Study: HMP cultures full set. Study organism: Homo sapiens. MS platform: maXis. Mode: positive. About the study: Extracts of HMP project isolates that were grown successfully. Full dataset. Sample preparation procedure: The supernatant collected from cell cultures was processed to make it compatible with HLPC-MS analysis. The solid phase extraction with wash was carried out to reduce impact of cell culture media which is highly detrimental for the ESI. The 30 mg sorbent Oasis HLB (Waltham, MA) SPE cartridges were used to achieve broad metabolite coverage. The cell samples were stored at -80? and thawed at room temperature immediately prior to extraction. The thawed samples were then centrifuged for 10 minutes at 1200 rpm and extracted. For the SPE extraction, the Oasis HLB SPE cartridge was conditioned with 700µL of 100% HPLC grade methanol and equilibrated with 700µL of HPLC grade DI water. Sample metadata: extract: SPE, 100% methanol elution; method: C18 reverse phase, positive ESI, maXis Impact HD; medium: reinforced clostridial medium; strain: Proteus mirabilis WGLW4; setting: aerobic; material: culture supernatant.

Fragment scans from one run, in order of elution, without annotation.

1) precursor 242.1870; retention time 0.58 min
84.044 45
84.082 111
85.085 83
86.095 106
95.054 32
103.050 32
112.074 75
113.108 170
114.094 28
114.109 31
120.080 57
124.097 30
125.073 33
129.106 68
141.102 263
142.114 35
152.142 85
169.098 63
170.105 71
172.112 30
181.096 31
197.165 186
198.162 32
220.107 34
225.161 627
226.165 162
227.110 49
242.188 999

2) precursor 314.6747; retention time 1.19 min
84.084 313
86.097 754
90.035 172
110.060 300
127.093 196
132.018 202
132.097 221
133.022 202
137.063 270
143.121 999
146.010 178
155.082 172
156.088 227
158.085 196
159.075 337
170.135 184
171.106 202
176.070 208
182.086 184
186.112 178
191.990 221
197.131 521
215.147 349
229.114 172
230.126 374
257.165 184
304.167 172
313.147 202

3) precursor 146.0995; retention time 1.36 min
85.031 47
86.096 49
87.090 55
95.082 70
99.042 42
101.042 215
104.014 81
117.932 72
122.014 38
129.075 999
130.078 96
144.072 57
146.100 525

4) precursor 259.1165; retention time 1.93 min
84.961 104
86.094 400
89.033 143
102.973 143
103.056 129
105.068 129
122.037 104
132.077 104
132.107 163
133.014 134
135.004 89
137.097 183
141.054 114
158.086 168
175.121 124
197.104 114
197.137 134
199.119 89
201.030 84
212.145 94
217.042 94
219.091 89
219.109 74
226.098 198
240.974 69
242.069 183
250.127 89
259.117 999

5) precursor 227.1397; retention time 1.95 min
86.055 117
86.095 67
87.063 85
114.062 81
114.093 113
125.075 99
127.975 56
128.953 71
141.100 67
153.141 85
153.996 95
154.160 106
158.110 81
163.940 67
170.075 78
172.018 49
180.139 71
181.084 74
181.118 106
186.959 64
198.160 117
199.142 85
209.133 64
223.158 109
227.140 999

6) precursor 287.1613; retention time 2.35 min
84.046 36
84.084 31
86.094 80
110.073 42
112.085 136
113.070 62
115.057 30
116.071 999
117.074 54
120.079 107
127.086 54
129.100 127
142.097 348
143.119 51
147.115 62
152.081 36
155.081 64
157.109 41
169.108 108
174.088 31
182.120 30
186.135 194
197.105 75
201.131 29
214.130 688
217.131 31
230.129 30
283.186 33

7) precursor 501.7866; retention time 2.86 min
86.095 401
116.069 54
119.048 53
120.079 266
127.089 90
136.076 639
137.080 96
155.082 175
185.166 788
186.168 58
213.159 477
214.161 98
217.135 239
229.155 999
230.159 118
233.127 75
245.127 237
246.130 58
261.126 71
268.167 53
286.177 209
337.223 64
376.223 150
383.230 742
384.230 123
399.203 257
408.194 143
473.280 85

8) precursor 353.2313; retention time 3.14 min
116.072 64
153.023 59
177.058 48
179.117 56
181.106 45
192.116 61
194.119 43
212.157 80
231.010 64
233.133 53
235.127 43
237.093 61
242.051 53
252.116 56
269.082 48
271.050 48
272.059 37
277.038 80
285.090 64
293.962 51
305.110 67
307.083 59
329.082 35
334.149 43
335.208 93
351.210 147
351.252 37
353.231 999

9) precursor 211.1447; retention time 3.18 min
84.043 31
86.096 158
98.062 86
99.062 23
114.094 34
125.982 22
126.033 25
132.971 30
149.107 39
154.076 70
155.158 28
170.860 25
183.147 49
184.152 42
186.925 20
194.818 35
195.126 35
202.033 22
211.146 999

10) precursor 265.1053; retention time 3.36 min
120.085 127
138.076 95
156.990 95
158.110 100
166.982 268
168.034 91
219.048 127
221.061 100
221.139 54
223.064 91
245.132 86
265.104 999

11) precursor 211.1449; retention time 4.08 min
86.097 117
98.062 43
112.024 23
112.115 33
114.076 25
131.999 21
138.126 29
138.964 19
144.057 23
154.074 76
155.077 23
155.151 24
158.968 39
168.098 25
183.152 65
185.162 20
192.153 15
196.132 16
197.127 14
211.146 999

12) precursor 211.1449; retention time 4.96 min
84.959 52
86.083 81
86.097 238
88.909 44
95.071 73
98.060 233
115.064 52
129.934 39
137.129 63
154.076 102
156.087 60
165.090 58
166.116 78
183.151 238
197.085 42
211.147 999
